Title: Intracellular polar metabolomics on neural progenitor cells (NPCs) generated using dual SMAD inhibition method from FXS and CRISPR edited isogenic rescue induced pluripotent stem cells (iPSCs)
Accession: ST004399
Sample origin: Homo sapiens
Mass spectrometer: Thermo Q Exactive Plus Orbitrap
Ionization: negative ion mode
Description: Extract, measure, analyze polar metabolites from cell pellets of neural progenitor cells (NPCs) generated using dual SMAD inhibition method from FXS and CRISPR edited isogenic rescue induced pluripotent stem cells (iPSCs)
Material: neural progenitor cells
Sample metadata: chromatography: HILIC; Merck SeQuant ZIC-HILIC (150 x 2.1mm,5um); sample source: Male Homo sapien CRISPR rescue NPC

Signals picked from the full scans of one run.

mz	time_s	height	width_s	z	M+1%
111.055	333	3.3e5	7	-	-
138.030	333	3.2e5	6	-	-
475.155	333	3.2e5	14	-	-
266.089	333	3.1e5	23	-	-
146.054	333	3.1e5	6	-	-
108.055	333	2.7e5	10	-	-
110.043	333	2.6e5	4	-	-
164.046	333	2.6e5	7	-	-
204.088	333	2.3e5	11	-	-
174.066	333	2.0e5	7	-	-
93.970	333	1.9e5	8	-	-
98.035	333	1.8e5	6	-	-
115.050	333	1.7e5	6	-	-
89.025	333	1.7e5	11	-	-
162.077	333	1.5e5	7	-	-
200.093	333	1.5e5	7	-	-
140.985	333	1.5e5	6	-	-
166.050	333	1.3e5	10	-	-
124.970	333	1.2e5	7	-	-
237.206	334	7.6e5	7	-	-
237.114	334	7.1e5	10	-	-
253.086	334	3.3e5	11	-	-
251.070	334	2.6e5	8	-	-
238.107	334	1.8e5	10	-	-
240.098	335	4.0e5	16	-	-
120.995	336	2.6e5	7	-	-
277.071	336	2.5e5	23	-	-
713.290	337	2.7e5	10	-	-
299.092	337	2.4e5	17	-	-
240.084	337	2.0e5	17	-	-
499.168	337	2.0e5	16	-	-
293.049	337	1.7e5	18	-	-
383.113	337	1.7e5	11	-	-
267.073	338	1.6e5	16	-	-
237.118	339	6.9e5	10	-	-
97.181	339	1.7e5	7	-	-
230.104	339	1.3e5	4	-	-
236.972	339	6.9e5	10	-	-
498.176	340	3.2e5	33	-	-
282.252	340	1.9e5	3	-	-
